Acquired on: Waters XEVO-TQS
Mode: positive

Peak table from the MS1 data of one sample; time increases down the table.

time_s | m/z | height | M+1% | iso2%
470 | 408.545 | 1.3e8 | - | -
470 | 408.482 | 1.2e8 | - | -
470 | 413.712 | 1.1e8 | - | -
470 | 409.616 | 7.7e7 | - | -
470 | 261.342 | 6.7e7 | - | -
472 | 411.443 | 1.3e8 | - | -
472 | 413.838 | 1.0e8 | - | -
472 | 365.003 | 8.6e7 | - | -
472 | 414.405 | 7.0e7 | - | -
472 | 364.625 | 6.9e7 | - | -
472 | 265.501 | 5.6e7 | - | -
472 | 453.912 | 5.0e7 | - | -
472 | 376.157 | 4.9e7 | - | -
472 | 376.094 | 4.9e7 | - | -
474 | 260.522 | 1.1e8 | - | -
474 | 414.279 | 9.8e7 | - | -
474 | 414.342 | 9.0e7 | - | -
474 | 449.376 | 7.8e7 | - | -
474 | 260.711 | 6.4e7 | - | -
474 | 261.405 | 4.7e7 | - | -
476 | 410.183 | 7.7e7 | - | -
476 | 379.181 | 5.9e7 | - | -
476 | 379.244 | 5.8e7 | - | -
476 | 454.228 | 5.3e7 | - | -
476 | 453.976 | 5.1e7 | - | -
476 | 378.740 | 5.1e7 | - | -
476 | 454.291 | 5.0e7 | - | -
476 | 453.849 | 4.7e7 | - | -
478 | 413.523 | 1.3e8 | - | -
478 | 413.586 | 1.3e8 | - | -
478 | 414.216 | 1.0e8 | - | -
478 | 454.039 | 5.3e7 | - | -
480 | 364.688 | 7.3e7 | - | -
480 | 364.562 | 6.2e7 | - | -
480 | 414.468 | 5.9e7 | - | -
480 | 454.101 | 5.5e7 | - | -
480 | 454.165 | 5.5e7 | - | -
484 | 302.996 | 8.2e7 | - | -
484 | 303.122 | 8.2e7 | - | -
484 | 303.248 | 8.0e7 | - | -
484 | 302.933 | 7.9e7 | - | -
484 | 302.807 | 7.9e7 | - | -
484 | 303.059 | 7.8e7 | - | -
484 | 302.870 | 7.7e7 | - | -
484 | 302.744 | 7.6e7 | - | -
484 | 303.185 | 7.4e7 | - | -
484 | 303.311 | 7.1e7 | - | -
484 | 302.618 | 7.0e7 | - | -
484 | 302.681 | 6.9e7 | - | -
484 | 302.555 | 5.9e7 | - | -
486 | 303.627 | 1.1e8 | - | -
486 | 274.071 | 1.1e8 | - | -
486 | 274.197 | 1.1e8 | - | -
486 | 274.008 | 1.1e8 | - | -
486 | 274.260 | 1.0e8 | - | -
486 | 274.134 | 1.0e8 | - | -
486 | 273.945 | 1.0e8 | 51 | -
486 | 273.819 | 1.0e8 | - | -
486 | 273.882 | 1.0e8 | - | -
486 | 274.323 | 9.3e7 | - | -
486 | 317.931 | 8.7e7 | - | -
486 | 273.693 | 8.6e7 | - | -
486 | 273.630 | 7.9e7 | - | -
486 | 486.551 | 7.8e7 | - | -
486 | 486.236 | 7.7e7 | 68 | -
486 | 318.309 | 7.7e7 | - | -
486 | 274.386 | 7.2e7 | - | -
486 | 273.567 | 6.9e7 | - | -
486 | 317.490 | 5.7e7 | - | -
486 | 245.019 | 4.2e7 | - | -
486 | 486.866 | 3.6e7 | - | -
486 | 429.969 | 3.5e7 | - | -
486 | 430.158 | 3.3e7 | - | -
486 | 430.095 | 3.3e7 | - | -
486 | 487.433 | 3.2e7 | - | -
486 | 486.992 | 3.2e7 | - | -
488 | 304.635 | 1.3e8 | 63 | -
488 | 304.698 | 9.4e7 | - | -
488 | 318.120 | 9.3e7 | - | -
488 | 318.057 | 9.1e7 | - | -
488 | 273.756 | 9.1e7 | - | -
488 | 317.868 | 8.9e7 | - | -
488 | 317.805 | 8.8e7 | - | -
488 | 318.183 | 8.6e7 | - | -
488 | 317.742 | 8.2e7 | - | -
488 | 317.679 | 8.1e7 | - | -
488 | 305.202 | 7.9e7 | - | -
488 | 305.328 | 7.4e7 | - | -
488 | 317.616 | 7.4e7 | - | -
488 | 280.310 | 7.1e7 | - | -
488 | 317.553 | 6.6e7 | - | -
488 | 318.372 | 6.4e7 | - | -
488 | 279.680 | 6.2e7 | - | -
488 | 305.517 | 5.8e7 | - | -
488 | 279.554 | 4.6e7 | - | -
490 | 280.121 | 8.1e7 | - | -
490 | 280.184 | 7.9e7 | - | -
490 | 279.995 | 7.7e7 | - | -
490 | 280.247 | 7.4e7 | - | -
490 | 263.358 | 6.4e7 | - | -
490 | 280.373 | 6.1e7 | - | -
490 | 262.602 | 6.1e7 | - | -
490 | 279.617 | 5.6e7 | - | -
490 | 262.539 | 5.2e7 | - | -
492 | 453.282 | 5.5e7 | - | -
492 | 453.156 | 5.5e7 | - | -
492 | 452.967 | 5.4e7 | - | -
492 | 452.841 | 5.4e7 | 91 | -
492 | 453.093 | 5.3e7 | - | -
492 | 453.030 | 5.2e7 | 56 | -
492 | 453.219 | 5.2e7 | - | -
492 | 452.904 | 5.2e7 | - | -
492 | 452.778 | 5.1e7 | - | -
492 | 452.715 | 4.9e7 | - | -
492 | 452.652 | 4.6e7 | - | -
492 | 416.988 | 3.0e7 | - | -
492 | 416.925 | 3.0e7 | - | -
492 | 417.304 | 2.7e7 | - | -
494 | 305.265 | 7.6e7 | - | -
494 | 417.051 | 3.0e7 | - | -
494 | 416.862 | 2.7e7 | - | -
496 | 300.161 | 4.6e7 | - | -
496 | 300.224 | 4.5e7 | - | -
496 | 459.646 | 3.8e7 | - | -
496 | 300.350 | 3.1e7 | - | -
498 | 95.020 | 1.3e8 | - | -
498 | 95.083 | 1.2e8 | - | -
498 | 95.146 | 1.2e8 | - | -
498 | 94.957 | 1.2e8 | - | -
498 | 95.209 | 1.2e8 | - | -
498 | 94.894 | 1.2e8 | - | -
498 | 94.831 | 1.2e8 | - | -
498 | 94.768 | 1.2e8 | - | -
498 | 95.272 | 1.1e8 | - | -
498 | 94.705 | 1.1e8 | - | -
498 | 94.642 | 1.0e8 | - | -
498 | 95.335 | 8.5e7 | - | -
498 | 94.578 | 8.3e7 | - | -
498 | 142.039 | 6.5e7 | - | -
498 | 142.165 | 6.0e7 | - | -
498 | 142.102 | 5.7e7 | - | -
498 | 142.228 | 5.7e7 | - | -
498 | 141.976 | 5.7e7 | - | -
498 | 141.913 | 5.6e7 | - | -
498 | 141.850 | 5.4e7 | - | -
498 | 142.291 | 5.2e7 | - | -
498 | 458.890 | 5.0e7 | - | -
498 | 141.787 | 5.0e7 | - | -
498 | 141.724 | 4.8e7 | - | -
498 | 300.098 | 4.6e7 | - | -
498 | 141.661 | 4.4e7 | - | -
498 | 299.657 | 4.2e7 | - | -
498 | 94.515 | 4.0e7 | - | -
498 | 300.287 | 4.0e7 | - | -
498 | 142.354 | 4.0e7 | - | -
498 | 141.598 | 3.8e7 | - | -
498 | 388.255 | 2.2e7 | - | -
498 | 388.192 | 2.1e7 | - | -
498 | 459.772 | 2.1e7 | - | -
498 | 388.003 | 2.1e7 | - | -
500 | 299.972 | 5.0e7 | - | -
500 | 299.909 | 4.8e7 | - | -
500 | 299.846 | 4.8e7 | - | -
500 | 300.035 | 4.5e7 | - | -
500 | 299.783 | 4.5e7 | - | -
500 | 299.720 | 4.2e7 | - | -
500 | 299.594 | 4.1e7 | - | -
500 | 299.530 | 3.7e7 | - | -
500 | 299.467 | 3.0e7 | - | -
500 | 388.129 | 2.0e7 | - | -
502 | 262.161 | 1.1e8 | - | -
502 | 262.287 | 1.1e8 | - | -
502 | 262.098 | 1.0e8 | - | -
502 | 262.035 | 1.0e8 | - | -
502 | 261.972 | 1.0e8 | 44 | -
502 | 261.909 | 1.0e8 | - | -
502 | 261.846 | 1.0e8 | - | -
502 | 262.224 | 1.0e8 | - | -
502 | 261.783 | 1.0e8 | - | -
502 | 261.720 | 9.0e7 | - | -
502 | 261.657 | 9.0e7 | - | -
502 | 262.350 | 9.0e7 | - | -
502 | 261.594 | 7.4e7 | - | -
502 | 262.413 | 6.4e7 | - | -
502 | 261.531 | 5.6e7 | - | -
502 | 240.356 | 2.3e7 | - | -
504 | 361.979 | 5.2e7 | - | -
504 | 334.693 | 2.4e7 | - | -
504 | 240.419 | 2.3e7 | - | -
506 | 485.921 | 6.4e7 | - | -
506 | 226.113 | 5.8e7 | - | -
506 | 225.609 | 4.3e7 | - | -
506 | 226.996 | 2.0e7 | - | -
506 | 227.059 | 2.0e7 | - | -
506 | 227.248 | 2.0e7 | - | -
506 | 240.545 | 1.9e7 | - | -
508 | 226.050 | 6.2e7 | - | -
508 | 226.176 | 6.1e7 | - | -
508 | 226.239 | 5.9e7 | - | -
508 | 226.302 | 5.8e7 | - | -
